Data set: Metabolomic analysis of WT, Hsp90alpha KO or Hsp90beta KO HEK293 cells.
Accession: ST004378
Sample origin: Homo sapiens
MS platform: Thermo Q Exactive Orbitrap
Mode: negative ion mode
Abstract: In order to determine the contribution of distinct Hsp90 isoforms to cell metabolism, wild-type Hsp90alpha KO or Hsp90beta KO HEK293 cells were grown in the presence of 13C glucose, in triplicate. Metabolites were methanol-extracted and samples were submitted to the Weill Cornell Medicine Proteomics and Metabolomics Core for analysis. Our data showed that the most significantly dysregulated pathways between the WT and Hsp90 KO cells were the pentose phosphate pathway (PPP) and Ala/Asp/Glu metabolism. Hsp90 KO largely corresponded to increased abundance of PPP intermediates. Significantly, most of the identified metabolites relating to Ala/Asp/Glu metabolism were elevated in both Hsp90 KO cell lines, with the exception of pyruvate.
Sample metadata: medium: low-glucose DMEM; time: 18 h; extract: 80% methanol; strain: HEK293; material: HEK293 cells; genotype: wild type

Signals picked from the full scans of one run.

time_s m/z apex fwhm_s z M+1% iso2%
20 149.945 2.9e4 25 - - -
20 119.031 2.7e4 51 - - -
23 132.868 3.1e4 21 - - -
24 155.002 3.0e5 7 - - -
25 196.869 4.7e4 55 - - -
28 216.854 6.1e4 29 - - -
28 138.911 5.6e4 55 - - -
28 256.846 5.0e4 35 - - -
30 119.039 2.9e4 15 - - -
32 118.927 5.5e4 47 - - -
42 119.039 2.9e4 11 - - -
44 155.002 2.7e5 8 - - -
49 144.041 3.1e4 260 - - -
49 112.988 2.8e4 8 - - -
50 155.002 2.9e5 9 - - -
58 155.002 2.7e5 23 - - -
69 130.061 3.2e4 61 - - -
70 119.039 3.2e4 33 - - -
78 250.835 3.6e4 75 - - -
82 198.892 6.1e4 85 - - -
85 248.838 3.3e4 67 - - -
86 119.030 3.3e4 25 - - -
89 200.889 3.8e4 85 - - -
89 158.962 3.1e4 318 - - -
91 192.876 2.9e4 97 - - -
95 155.002 2.5e5 9 - - -
96 119.039 3.3e4 16 - - -
100 119.039 3.4e4 51 - - -
104 627.526 7.1e4 14 1 47 -
105 155.002 2.5e5 19 - - -
106 393.278 2.2e5 15 1 21 28
106 655.558 1.1e5 18 1 43 -
106 661.422 3.1e4 12 - - -
108 403.307 2.2e5 15 1 23 -
108 119.031 3.4e4 43 - - -
108 705.453 3.0e4 14 - - -
108 376.278 2.7e4 10 - - -
109 365.246 9.7e4 16 - - -
109 367.213 6.6e4 15 - - -
109 323.190 5.9e4 15 - - -
109 313.079 4.8e4 30 - - -
111 473.218 2.5e5 16 1 29 -
111 375.275 1.0e5 15 - - -
111 353.200 4.4e4 12 - - -
111 294.982 4.0e4 14 - - -
111 323.107 3.6e4 12 - - -
111 367.243 3.5e4 18 - - -
111 344.979 2.9e4 14 - - -
112 309.174 1.1e5 15 1 22 96
112 445.200 1.0e5 18 1 30 -
112 235.134 8.1e4 14 - - -
112 325.184 6.1e4 18 - - -
112 297.153 6.0e4 15 - - -
112 366.250 3.0e4 12 - - -
112 326.988 2.8e4 7 - - -
114 239.060 1.5e5 21 - - -
114 303.233 8.2e4 15 - - -
115 281.249 2.3e5 20 1 22 14
115 445.186 7.0e4 18 1 32 -
115 255.219 5.9e4 18 - - -
115 421.155 5.1e4 15 - - -
115 309.153 3.7e4 11 - - -
115 223.029 3.0e4 29 - - -
115 327.233 3.0e4 13 - - -
115 308.998 2.8e4 9 - - -
116 244.986 6.2e4 24 - - -
116 114.936 3.6e4 39 - - -
116 301.239 3.5e4 20 - - -
117 279.233 8.5e4 15 - - -
117 249.153 7.6e4 10 - - -
117 269.249 7.3e4 29 - - -
117 315.254 5.2e4 18 - - -
117 276.992 4.2e4 13 - - -
117 337.236 3.4e4 19 - - -
117 223.134 2.8e4 24 - - -
119 253.217 2.6e5 19 1 18 21
119 297.244 1.2e5 19 - - -
119 305.180 6.0e4 11 - - -
119 239.202 4.6e4 14 - - -
119 267.233 3.6e4 18 - - -
119 198.060 3.3e4 13 - - -
120 239.129 8.2e4 20 - - -
120 269.132 5.6e4 11 - - -
120 447.134 4.1e4 13 - - -
120 277.145 3.0e4 19 - - -
121 241.217 1.7e5 22 1 19 -
121 225.062 5.8e4 32 - - -
123 269.212 3.2e5 17 1 18 -
123 277.181 1.5e5 13 1 18 -
123 165.041 1.0e5 40 - - -
123 225.186 8.5e4 14 - - -
123 168.989 3.2e4 8 - - -
123 299.259 3.0e4 15 - - -
124 277.166 1.1e5 12 - - -
124 365.063 4.2e4 17 - - -
125 226.995 3.0e4 14 - - -
126 293.176 1.7e5 16 1 17 -
126 299.202 7.1e4 17 - - -
126 194.989 6.2e4 21 - - -
128 229.144 2.7e5 13 1 12 -
128 271.228 8.6e4 14 - - -
129 193.090 1.9e5 9 - - -
129 179.071 4.8e4 22 - - -
129 195.139 4.0e4 16 - - -
130 197.155 4.0e4 27 - - -
130 244.138 3.9e4 10 - - -
132 199.076 1.3e5 18 1 18 -
132 255.010 4.4e4 14 - - -
132 289.184 3.4e4 14 - - -
133 155.002 2.4e5 25 - - -
133 289.166 5.6e4 13 - - -
133 407.229 3.2e4 13 - - -
134 241.181 2.8e4 30 - - -
136 162.982 6.0e4 23 - - -
136 119.030 3.2e4 36 - - -
137 363.203 5.3e4 16 - - -
137 393.213 2.7e4 12 - - -
139 253.145 3.8e4 17 - - -
139 187.134 2.9e4 114 - - -
139 509.296 2.8e4 27 - - -
141 319.176 2.8e4 15 - - -
142 349.187 6.7e4 15 - - -
145 569.320 3.7e4 17 - - -
146 305.161 1.1e5 19 1 14 -
149 155.002 2.3e5 16 - - -
149 144.045 4.0e4 36 - - -
149 270.117 3.2e4 19 - - -
158 150.002 3.0e5 28 1 6 -
158 248.838 2.8e4 117 - - -
159 119.031 3.4e4 32 - - -
161 202.091 5.0e4 19 - - -
162 291.145 6.5e4 20 - - -
162 174.056 3.8e4 35 - - -
162 261.134 3.4e4 24 - - -
166 187.007 5.5e4 17 - - -
166 498.290 3.6e4 25 - - -
167 239.033 5.3e4 16 - - -
167 250.835 3.1e4 122 - - -
169 155.002 2.4e5 13 - - -
169 221.118 2.1e5 15 1 14 -
173 155.002 2.4e5 119 - - -
173 301.107 2.0e5 12 1 12 34
173 265.131 1.8e5 12 1 16 -
173 247.119 1.6e5 12 1 14 -
173 144.111 9.1e4 35 - - -
173 328.126 2.7e4 9 - - -
174 235.120 3.3e5 12 1 11 -
174 188.075 4.6e4 7 - - -
174 201.150 2.8e4 15 - - -
175 241.073 2.0e5 19 - - -
177 188.039 5.9e4 12 - - -
177 448.307 2.7e4 20 - - -
178 224.934 2.8e4 261 - - -
179 222.937 8.6e4 221 - - -
179 180.926 5.2e4 282 - - -
181 280.895 2.9e4 162 - - -
182 119.031 3.5e4 32 - - -
189 356.104 2.4e5 33 1 15 9
189 332.059 7.8e4 32 - - -
189 119.031 3.4e4 16 - - -
190 172.991 5.2e4 19 - - -
191 156.965 8.8e4 320 - - -
191 361.120 4.7e4 36 - - -
191 334.056 3.1e4 42 - - -
193 165.979 8.2e4 19 - - -
193 296.082 6.3e4 36 - - -
195 342.088 2.9e4 37 - - -
198 162.894 3.9e4 17 - - -
198 118.904 3.7e4 21 - - -
198 189.011 2.9e4 53 - - -
199 211.059 1.6e5 44 - - -
199 187.014 9.4e4 54 - - -
201 116.907 4.5e4 20 - - -
202 169.048 9.7e4 44 - - -
202 129.060 8.1e4 29 - - -
202 295.051 5.1e4 28 - - -
202 213.038 3.6e4 37 - - -
202 257.078 3.3e4 30 - - -
202 287.045 2.9e4 42 - - -
203 317.099 1.2e5 28 - - -
203 233.041 7.8e4 49 - - -
205 129.051 7.1e4 55 - - -
206 293.055 1.4e5 32 - - -
207 129.052 6.4e4 28 - - -
207 320.074 2.9e4 33 - - -
211 165.078 1.6e5 28 - - -
213 125.036 2.8e5 32 1 8 -
217 129.019 2.0e5 9 - - -
222 119.030 3.7e4 54 - - -
223 236.093 6.3e4 34 - - -
228 272.882 2.7e4 129 - - -
231 202.109 1.5e5 42 1 13 -
231 168.074 3.1e4 10 - - -
232 226.025 4.6e4 21 - - -
232 205.119 3.0e4 50 - - -
234 150.056 2.4e5 22 - - -
234 250.070 6.6e4 21 - - -
235 204.043 3.3e5 21 1 11 35
235 262.929 2.8e4 164 - - -
240 136.048 2.8e4 106 - - -
241 165.056 4.1e4 54 - - -
248 244.155 3.7e4 35 - - -
248 172.999 3.2e4 16 - - -
249 101.061 2.8e5 69 - - -
249 281.108 6.6e4 37 - - -
249 197.043 5.8e4 21 - - -
249 219.025 3.2e4 17 - - -
250 353.049 1.0e5 24 1 24 -
250 304.177 4.7e4 31 - - -
253 172.098 6.6e4 41 - - -
254 166.051 2.5e5 22 1 9 -
256 166.994 6.3e4 306 - - -
256 200.166 4.2e4 34 - - -
257 138.056 7.5e4 37 - - -
257 171.012 2.8e4 24 - - -
260 160.044 3.7e4 25 - - -
260 168.979 2.8e4 19 - - -
261 119.031 3.3e4 24 - - -
262 155.035 2.9e4 30 - - -
265 281.089 4.9e4 24 - - -
268 119.031 3.1e4 20 - - -
272 192.067 9.6e4 34 - - -
272 220.065 5.8e4 25 - - -
277 119.039 3.8e4 163 - - -
279 131.028 5.7e4 22 - - -
283 169.992 7.8e4 22 - - -
286 129.012 7.7e4 24 - - -
286 241.119 5.3e4 26 - - -
287 173.002 1.3e5 22 - - -
287 126.002 4.7e4 22 - - -
287 119.030 4.0e4 29 - - -
287 372.164 2.9e4 31 - - -
289 158.119 7.7e4 26 - - -
290 290.161 6.4e4 29 - - -
291 119.038 1.1e5 6 - - -
291 112.987 3.0e4 67 - - -
291 134.074 2.8e4 27 - - -
293 87.045 2.2e5 35 - - -
293 248.013 1.2e5 23 - - -
293 89.052 3.7e4 25 - - -
294 188.093 1.4e5 22 - - -
294 230.140 4.6e4 27 - - -
294 246.171 3.4e4 25 - - -
295 186.150 6.2e4 27 - - -
295 249.063 5.0e4 26 - - -
296 275.032 5.7e4 23 - - -
298 212.036 6.2e4 21 - - -
298 294.040 3.9e4 21 - - -
299 272.057 7.0e4 21 - - -
299 148.044 4.8e4 27 - - -
299 250.010 3.9e4 22 - - -
302 178.051 2.1e5 22 - - -
307 119.031 3.6e4 39 - - -
310 227.140 4.2e4 48 - - -
311 238.968 3.2e4 59 - - -
311 135.051 3.2e4 31 - - -
311 188.939 2.7e4 39 - - -
319 146.966 2.5e5 199 - - -
320 134.895 6.7e4 16 - - -
320 119.030 3.8e4 10 - - -
321 257.078 1.5e5 18 1 12 -
324 202.072 2.8e4 133 - - -
325 146.028 1.0e5 17 - - -
325 119.039 4.4e4 73 - - -
325 305.055 3.2e4 18 - - -
327 329.099 3.1e4 17 - - -
328 119.031 3.9e4 21 - - -
328 164.058 3.4e4 24 - - -
329 176.039 1.0e5 22 - - -
331 117.056 3.7e5 27 1 6 -
331 227.087 8.6e4 17 - - -
331 186.114 7.6e4 21 - - -
331 195.114 2.8e4 17 - - -
334 203.002 3.6e4 15 - - -
336 265.094 1.1e5 18 1 14 -
337 147.066 1.1e5 15 - - -
338 134.074 4.9e4 19 - - -
338 252.101 2.8e4 17 - - -
339 172.134 1.9e5 19 1 11 -
339 155.033 1.8e5 20 - - -
339 358.148 1.5e5 23 1 17 -
339 142.996 5.8e4 28 - - -
339 119.031 4.1e4 28 - - -
341 158.119 2.4e5 20 1 9 -
341 232.155 1.0e5 18 - - -
341 130.988 3.9e4 24 - - -
341 148.062 3.8e4 27 - - -
341 298.127 3.7e4 17 - - -
342 276.145 2.0e5 19 1 11 -
342 216.124 1.5e5 18 - - -
342 202.109 1.2e5 19 - - -
342 334.104 6.6e4 23 - - -
342 336.083 3.2e4 19 - - -
343 243.062 3.6e4 19 - - -
343 360.128 3.2e4 19 - - -
344 155.002 2.3e5 92 - - -
344 119.031 3.4e4 10 - - -
346 279.039 2.9e4 14 - - -
347 144.103 7.1e4 27 - - -
347 135.012 5.3e4 19 - - -
351 181.072 2.7e4 13 - - -
352 195.087 2.1e5 14 1 9 9
353 308.074 1.1e5 18 - - -
353 154.071 3.1e4 16 - - -
355 151.061 1.6e5 27 - - -
355 327.081 7.9e4 16 - - -
355 409.084 4.2e4 22 - - -
356 291.083 4.1e4 15 - - -
356 280.978 3.8e4 38 - - -
357 192.959 1.2e5 93 - - -
357 119.031 4.4e4 9 - - -
357 177.023 3.6e4 17 - - -
359 161.082 4.0e4 17 - - -
360 227.087 1.2e5 17 - - -
361 167.066 4.4e4 21 - - -
363 320.971 3.1e4 34 - - -
363 220.945 2.8e4 31 - - -
364 116.973 3.2e5 293 - - -
364 234.976 3.8e4 79 - - -
364 217.119 3.6e4 20 - - -
364 242.080 3.3e4 95 - - -
365 338.999 5.6e4 35 - - -
365 262.955 3.6e4 39 - - -
365 188.939 3.3e4 39 - - -
365 340.987 3.1e4 43 - - -
366 283.029 1.7e5 39 - - -
366 132.982 7.2e4 96 - - -
366 135.031 3.5e4 54 - - -
366 270.943 2.7e4 27 - - -
368 181.009 3.3e5 260 - - -
368 246.981 1.5e5 44 - - -
368 328.984 4.7e4 36 - - -
368 178.973 4.7e4 50 - - -
368 243.160 2.8e4 24 - - -
369 127.001 3.6e5 292 - - -
369 256.996 8.4e4 39 - - -
369 258.984 4.2e4 38 - - -
369 345.016 3.5e4 35 - - -
369 117.929 3.1e4 31 - - -
369 421.002 3.0e4 26 - - -
369 301.981 3.0e4 29 - - -
370 202.988 1.2e5 91 - - -
370 204.971 1.2e5 41 - - -
370 305.023 8.2e4 35 - - -
370 447.035 4.0e4 18 - - -
370 304.940 3.4e4 35 - - -
372 143.991 1.5e5 82 - - -
372 118.970 1.1e5 249 - - -
372 468.199 7.8e4 16 1 37 -
372 187.010 7.0e4 87 - - -
372 194.956 4.4e4 44 - - -
372 463.012 3.9e4 27 - - -
372 150.948 3.1e4 313 - - -
373 299.006 2.6e5 40 1 9 -
373 365.032 9.4e4 25 1 21 -
373 176.981 6.0e4 100 - - -
373 176.072 5.4e4 14 - - -
373 356.965 5.3e4 34 - - -
373 219.977 4.6e4 30 - - -
373 286.974 4.3e4 38 - - -
373 141.023 2.9e4 39 - - -
374 381.009 1.1e5 29 - - -
374 274.962 8.0e4 41 - - -
376 263.013 7.9e4 50 - - -
376 284.991 4.0e4 59 - - -
376 209.004 3.4e4 96 - - -
376 226.083 3.4e4 17 - - -
376 387.026 2.8e4 30 - - -
377 116.929 2.5e5 37 - - -
377 146.966 2.2e5 34 - - -
377 204.067 5.7e4 8 - - -
377 198.976 4.9e4 108 - - -
377 359.015 2.9e4 36 - - -
378 134.895 8.3e4 27 - - -
378 141.011 3.2e4 248 - - -
378 236.992 3.1e4 90 - - -
380 244.026 3.6e4 13 - - -
381 147.045 1.8e5 5 - - -
381 202.026 7.0e4 113 - - -
381 187.109 7.0e4 14 - - -
381 352.105 4.6e4 77 - - -
382 277.047 6.0e4 13 - - -
382 486.067 4.5e4 16 - - -
383 161.056 3.8e4 12 - - -
383 274.037 3.8e4 14 - - -
383 280.021 3.5e4 6 - - -
383 130.061 2.7e4 49 - - -
385 155.002 2.3e5 5 - - -
385 388.087 1.1e5 15 - - -
385 253.093 8.5e4 16 - - -
385 259.113 8.4e4 14 - - -
385 117.066 8.2e4 11 - - -
385 368.070 5.6e4 15 - - -
385 352.039 4.3e4 17 - - -
385 217.025 3.9e4 10 - - -
385 240.496 3.8e4 10 - - -
386 164.064 2.4e5 12 - - -
386 306.083 1.9e5 16 - - -
386 164.077 1.5e5 15 - - -
386 284.030 4.7e4 38 - - -
